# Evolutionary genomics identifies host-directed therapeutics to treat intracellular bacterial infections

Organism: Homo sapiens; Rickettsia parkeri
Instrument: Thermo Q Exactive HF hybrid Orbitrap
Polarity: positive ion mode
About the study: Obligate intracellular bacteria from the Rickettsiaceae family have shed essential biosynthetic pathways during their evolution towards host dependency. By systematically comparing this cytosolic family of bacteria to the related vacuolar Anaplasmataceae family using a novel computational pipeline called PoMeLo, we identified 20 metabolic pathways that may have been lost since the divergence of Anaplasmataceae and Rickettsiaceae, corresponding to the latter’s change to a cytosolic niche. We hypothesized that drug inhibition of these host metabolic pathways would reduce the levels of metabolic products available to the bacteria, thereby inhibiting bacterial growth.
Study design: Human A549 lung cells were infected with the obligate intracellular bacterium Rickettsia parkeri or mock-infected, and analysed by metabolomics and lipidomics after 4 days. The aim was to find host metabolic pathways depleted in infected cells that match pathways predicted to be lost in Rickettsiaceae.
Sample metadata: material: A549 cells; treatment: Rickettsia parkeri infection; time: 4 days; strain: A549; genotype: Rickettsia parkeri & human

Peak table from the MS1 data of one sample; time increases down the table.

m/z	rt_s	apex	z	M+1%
64.0186	447	3.9e5	-	-
226.9265	447	3.7e5	-	-
64.0139	447	3.2e5	-	-
148.9352	447	3.1e5	-	-
354.8944	447	2.3e5	-	-
160.9682	448	8.4e5	-	-
284.9100	448	6.1e5	-	-
227.9155	448	3.7e5	-	-
362.8996	448	3.4e5	-	-
64.0251	448	2.8e5	-	-
704.8681	448	2.7e5	-	-
839.3391	448	3.7e5	2	126
771.3523	448	4.3e5	-	-
669.3710	449	4.0e5	-	-
341.1389	449	8.3e5	-	-
226.8879	449	6.7e5	-	-
218.1513	450	2.2e6	-	-
431.9169	450	2.2e6	-	-
304.0587	450	2.2e6	-	-
872.8314	450	9.5e5	-	-
90.9604	450	8.6e5	-	-
296.9429	450	7.9e5	-	-
158.9567	450	7.5e5	-	-
157.0834	450	7.1e5	-	-
500.9052	450	6.6e5	-	-
703.3643	450	4.7e5	-	-
73.7333	450	4.6e5	-	-
294.9192	450	3.6e5	-	-
91.2211	450	3.0e5	-	-
225.9931	450	3.0e5	-	-
90.7330	450	2.9e5	-	-
636.8799	450	2.9e5	-	-
227.0117	450	4.8e5	-	-
92.9809	451	8.7e5	-	-
305.0620	451	2.8e5	-	-
668.8694	452	1.5e6	-	-
185.1146	452	1.1e6	-	-
372.0462	452	1.1e6	-	-
600.8817	452	1.1e6	-	-
805.3451	452	4.9e5	-	-
90.7299	452	4.8e5	-	-
90.7317	452	3.5e5	-	-
73.7346	452	3.3e5	-	-
62.9864	452	3.2e5	-	-
107.7265	452	3.0e5	-	-
300.1162	452	2.6e5	-	-
107.7287	452	2.4e5	-	-
220.1671	452	2.4e5	-	-
248.1493	452	2.4e5	-	-
736.8568	453	1.6e6	-	-
804.8439	453	1.4e6	-	-
567.8916	453	1.1e6	1	42
703.8665	453	7.7e5	-	-
737.3578	453	4.7e5	-	-
635.3770	453	3.7e5	-	-
873.3320	453	3.0e5	-	-
253.1057	453	2.3e5	-	-
237.0747	453	7.9e5	-	-
238.0672	454	3.9e5	-	-
432.9178	454	8.1e5	-	-
226.8863	454	6.8e5	-	-
90.9922	454	6.1e5	-	-
298.0967	454	5.3e5	-	-
410.0019	454	4.0e5	-	-
90.9849	454	3.8e5	-	-
99.2898	454	2.8e5	-	-
216.1359	454	2.3e5	-	-
477.9896	455	3.0e5	-	-
226.9757	455	3.7e5	-	-
130.0499	455	5.4e5	-	-
116.0705	455	5.0e5	-	-
135.0027	455	2.2e5	-	-
259.1778	456	4.7e5	-	-
342.0146	456	1.1e6	-	-
84.0444	456	4.0e5	-	-
64.0252	456	2.5e5	-	-
274.0270	457	1.2e6	-	-
226.9342	457	9.7e5	-	-
226.9722	457	4.1e5	-	-
277.0977	459	8.2e5	-	-
703.3644	459	3.9e5	-	-
214.0773	459	2.5e5	-	-
132.1131	460	3.2e5	-	-
154.0949	460	2.5e5	-	-
77.0389	460	2.4e5	-	-
140.0681	461	5.5e5	-	-
204.2264	461	2.3e5	-	-
65.0129	462	3.3e5	-	-
199.9905	462	2.8e5	-	-
136.0480	462	2.3e5	-	-
203.2229	462	2.0e6	-	-
118.0861	462	1.7e6	-	-
189.1344	462	7.6e5	-	-
116.0704	462	7.0e5	-	-
158.9566	462	6.3e5	-	-
129.1386	462	3.2e5	-	-
226.9757	462	2.5e5	-	-
227.0140	463	5.1e5	-	-
158.9578	463	5.5e5	-	-
139.0977	464	2.5e6	1	7
146.1175	464	7.6e5	-	-
226.9721	464	4.3e5	-	-
226.8899	466	4.5e5	-	-
601.3837	466	2.7e5	-	-
160.0344	467	1.9e6	-	-
158.9747	467	2.8e5	-	-
227.0107	467	2.6e5	-	-
105.0423	467	2.7e6	-	-
72.0808	467	8.6e5	-	-
80.1310	467	2.9e5	-	-
65.0129	467	2.9e5	-	-
390.0897	468	5.6e5	-	-
90.9926	468	7.0e5	-	-
182.0811	468	5.5e5	-	-
227.0148	468	5.3e5	-	-
159.0010	468	2.3e5	-	-
171.0990	468	2.3e5	-	-
162.0500	469	1.8e6	-	-
322.1023	469	1.8e6	1	11
126.1364	469	1.5e6	-	-
302.1109	469	8.9e5	-	-
189.1232	469	7.8e5	-	-
324.0927	469	7.2e5	-	-
170.1002	469	6.7e5	-	-
308.0867	469	6.6e5	-	-
228.0217	469	6.4e5	-	-
226.0447	469	6.2e5	-	-
300.1204	469	6.1e5	-	-
203.1388	469	5.4e5	-	-
392.0802	469	5.0e5	-	-
252.0824	469	4.3e5	-	-
162.1043	469	3.9e5	-	-
215.1390	469	3.2e5	-	-
233.1493	469	3.2e5	-	-
161.0377	469	3.0e5	-	-
230.0374	469	2.5e5	-	-
280.1288	469	9.5e5	-	-
298.0249	469	4.2e5	-	-
301.0744	469	2.6e5	-	-
220.1002	471	2.9e5	-	-
187.1131	471	1.8e6	-	-
229.1546	471	1.6e6	1	11
252.0772	471	7.9e5	-	-
174.0136	471	6.0e5	-	-
220.0192	471	4.1e5	-	-
233.0872	471	3.9e5	-	-
179.0450	471	3.7e5	-	-
87.0440	471	3.4e5	-	-
237.9732	471	3.0e5	-	-
373.9477	471	2.8e5	-	-
132.0031	472	2.7e6	-	-
104.0706	472	1.4e6	-	-
262.1282	472	1.2e6	-	-
226.9618	472	1.2e6	-	-
169.9857	472	8.9e5	-	-
203.0526	472	6.7e5	-	-
273.0553	472	6.6e5	-	-
296.0091	472	4.8e5	-	-
309.9884	472	4.6e5	-	-
305.9605	472	3.8e5	-	-
274.0594	472	3.1e5	-	-
241.1544	472	1.6e6	1	16
144.1019	472	7.2e5	-	-
225.0344	472	5.8e5	-	-
242.0009	472	5.7e5	-	-
226.8877	472	5.3e5	-	-
335.1251	472	2.8e5	-	-
230.0957	472	2.6e5	-	-
227.0498	472	2.5e5	-	-
178.0861	472	2.5e5	-	-
362.8995	472	2.5e5	-	-
301.9656	472	2.4e5	-	-
165.9908	472	7.5e5	-	-
126.0219	472	7.3e5	-	-
148.0038	472	4.2e5	-	-
271.0398	472	4.2e5	-	-
295.0374	472	3.0e5	-	-
263.0975	472	3.0e5	-	-
163.1095	472	2.7e5	-	-
445.9632	472	2.5e5	-	-
811.3912	473	1.0e6	1	32
219.1546	473	3.0e5	-	-
130.1590	473	4.9e5	-	-
86.0600	473	3.0e5	-	-
485.1778	473	2.7e5	2	45
451.1841	473	2.6e5	-	-
789.4090	473	2.4e5	-	-
219.1337	474	1.0e6	-	-
417.1902	474	8.5e5	-	-
70.0652	474	6.0e5	-	-
424.2529	474	4.5e5	-	-
368.1615	474	4.0e5	2	60
413.1461	474	4.6e5	2	27
379.1523	474	4.5e5	2	52
447.1395	474	2.5e5	-	-
90.9611	475	3.0e5	-	-
187.1076	475	2.4e6	1	11
243.0949	475	3.5e5	-	-
581.2879	475	2.9e5	-	-
603.2702	475	2.9e5	-	-
283.1264	475	2.8e5	-	-
100.0757	476	1.5e6	-	-
414.6710	476	4.0e5	2	46
74.0964	476	1.1e6	-	-
261.1445	476	7.1e5	-	-
403.6801	476	4.0e5	2	48
213.1233	477	7.4e5	1	12
114.0662	477	5.3e5	-	-
77.0390	477	3.0e5	-	-
106.0863	477	5.9e5	-	-
219.0716	477	2.6e5	-	-
249.0540	477	3.2e5	-	-
747.9408	478	3.7e5	2	59
98.9842	478	2.5e5	-	-
116.0706	479	1.4e6	-	-
401.2869	479	8.3e5	-	-
352.8974	479	3.2e5	-	-
244.9797	479	2.9e5	-	-
300.9046	479	2.6e5	-	-
420.8848	479	2.6e5	-	-
201.0158	479	1.9e6	1	5
214.0799	479	5.0e5	-	-
146.9803	479	3.4e5	-	-
214.0738	479	2.3e5	-	-
260.1604	480	2.3e6	1	11
587.2559	480	6.3e5	2	70
222.9976	480	5.2e5	-	-
214.1015	480	5.1e5	-	-
198.0889	480	4.7e5	-	-
282.1422	480	4.6e5	1	15
114.0662	480	8.9e5	-	-
362.1919	480	3.4e5	-	-
261.1444	480	2.0e6	1	12
593.3636	480	7.4e5	2	77
564.8170	480	4.8e5	2	63
351.0571	480	3.7e5	-	-
232.9174	480	2.8e5	-	-
283.1264	480	2.7e5	-	-
283.0698	481	2.0e6	1	9
90.9767	481	1.9e6	-	-
184.0580	481	7.1e5	-	-
144.9821	481	6.9e5	1	6
168.0742	481	2.7e5	-	-
303.1451	481	7.3e5	-	-
228.0977	481	3.9e5	-	-
169.0971	482	7.3e5	1	10
77.0390	483	3.6e5	-	-
269.9935	483	3.2e5	-	-
202.0063	483	2.8e5	-	-
134.0188	483	1.5e6	-	-
280.1289	483	4.4e5	-	-
135.0956	483	2.5e6	-	-
176.0406	483	1.2e6	-	-
819.4170	483	4.1e5	1	32
157.0775	483	2.3e5	-	-
72.0444	484	9.3e5	-	-
288.1665	484	8.7e5	-	-
236.1632	484	6.6e5	-	-
285.1280	484	5.8e5	-	-
196.1591	484	2.4e5	-	-
290.0889	484	2.4e5	-	-
129.0659	484	2.4e5	-	-
237.0902	484	2.2e5	-	-
110.0271	484	2.7e6	-	-
344.1468	484	1.9e6	1	17
247.1288	484	1.6e6	1	9
114.0662	484	1.6e6	-	-
170.0326	484	1.1e6	-	-
366.2277	484	1.1e6	2	44
114.0913	484	8.4e5	-	-
211.1052	484	5.6e5	-	-
366.1289	484	5.2e5	-	-
189.1234	485	9.0e5	-	-
217.1294	485	6.6e5	-	-
362.1157	485	4.7e5	-	-
283.1283	485	3.6e5	-	-
497.3174	485	3.1e5	-	-
248.0672	485	2.8e5	-	-
93.3266	485	2.8e5	-	-
840.4242	485	2.8e5	-	-
92.8219	485	2.8e5	-	-
342.1558	485	2.5e5	-	-
314.1465	485	2.4e5	-	-
268.1071	485	2.4e5	-	-
92.0675	485	1.4e6	-	-
260.1604	485	1.1e6	-	-
134.1003	485	8.5e5	-	-
716.7359	485	4.1e5	3	128
319.0735	485	3.0e5	-	-
373.2808	485	2.9e5	-	-
306.1559	485	2.0e6	1	18
466.1642	485	5.3e5	-	-
303.1370	485	3.9e5	-	-
77.0390	485	3.8e5	-	-
91.0521	485	3.0e5	-	-
205.0683	485	2.7e5	-	-
214.1052	485	2.6e5	-	-
214.1463	485	2.5e5	-	-
205.1182	486	1.3e6	-	-
116.0706	486	1.2e6	-	-
282.1423	486	7.8e5	-	-
227.1002	486	6.2e5	-	-
358.1258	486	5.3e5	-	-
496.8161	486	4.8e5	-	-
724.3770	486	3.9e5	-	-
365.1346	486	2.9e5	-	-
533.2693	486	2.5e6	1	28
187.1076	486	2.0e6	1	12
511.2874	486	1.6e6	1	31
142.9480	486	1.3e6	-	-
209.0896	486	1.2e6	-	-
351.0686	486	7.9e5	-	-
284.1603	486	5.7e5	-	-
251.0860	486	5.1e5	-	-
393.2494	486	4.2e5	-	-
805.9477	486	4.2e5	2	61
359.2036	486	4.1e5	-	-
588.3248	486	3.9e5	-	-
273.0124	486	3.9e5	-	-
808.4252	486	3.7e5	2	93
357.2131	486	3.3e5	-	-
492.2600	486	3.2e5	2	77
330.1393	486	3.0e5	-	-
797.4346	486	2.9e5	2	125
458.3083	486	2.8e5	-	-
306.1422	486	2.6e5	-	-
642.3693	487	1.1e6	2	83
555.2514	487	7.1e5	-	-
750.3750	487	2.6e5	-	-
198.0873	487	9.9e5	1	17
164.9300	487	9.3e5	-	-
389.2393	487	6.0e5	-	-
254.1110	487	3.1e5	-	-
246.1447	487	1.1e6	1	13
361.2444	487	4.9e5	-	-
268.1265	487	4.8e5	-	-
262.9069	487	3.6e5	-	-
699.4145	487	2.9e5	-	-
291.1426	487	2.3e5	-	-
653.3603	488	7.6e5	2	61
214.0800	489	5.5e5	-	-
433.7456	489	9.2e5	2	44
401.2870	489	2.8e5	-	-
370.1540	489	2.8e5	-	-
288.1553	489	2.7e5	-	-
327.0797	490	1.5e6	1	14
349.0617	490	6.1e5	-	-
148.0604	490	5.4e5	-	-
281.1131	490	3.1e5	-	-
371.0436	490	3.0e5	-	-
74.0964	490	1.1e6	-	-
350.2103	490	5.1e5	2	53
583.3450	490	4.6e5	1	35
300.0841	490	2.9e5	-	-
447.0386	490	2.5e5	-	-
292.1759	490	1.4e6	2	29
106.0863	490	1.2e6	-	-
185.1002	490	9.3e5	1	8
350.2192	490	9.0e5	1	17
132.1019	490	8.7e5	1	8
127.1233	490	7.7e5	-	-
419.2433	490	6.7e5	1	17
260.1716	490	6.1e5	-	-
207.0823	490	3.5e5	-	-
226.9513	491	3.7e5	-	-
118.0613	492	8.2e5	-	-
184.0580	492	5.4e5	-	-
100.0757	492	1.8e6	-	-
260.1604	492	1.6e6	1	11
193.0641	492	3.3e5	-	-
314.1707	492	2.9e5	-	-
279.1008	492	2.8e5	-	-
116.0706	493	1.1e6	-	-
200.1757	493	8.4e5	1	11
83.0604	493	7.3e5	-	-
331.1975	493	3.4e5	-	-
225.1574	493	2.5e5	-	-
263.0736	493	3.9e5	-	-
134.0972	493	6.8e5	-	-
186.1488	493	6.2e5	-	-
292.1265	493	2.5e5	-	-
566.3101	493	2.3e5	-	-
189.1233	494	1.5e6	1	9
359.2650	494	1.4e6	1	18
197.0896	494	8.6e5	-	-
515.2186	494	6.3e5	1	26
579.2958	494	5.5e5	-	-
268.1266	494	5.2e5	-	-
457.2443	494	4.9e5	1	33
206.1021	494	4.6e5	-	-
283.9881	494	3.4e5	-	-
214.0737	494	2.4e5	-	-
164.0293	494	2.0e6	-	-
246.1447	494	1.3e6	1	11
389.2142	494	8.1e5	1	16
305.0694	494	4.9e5	-	-
231.0547	494	3.5e5	-	-
329.2182	494	2.9e5	-	-
318.1658	495	6.2e5	1	19
214.1015	495	6.2e5	-	-
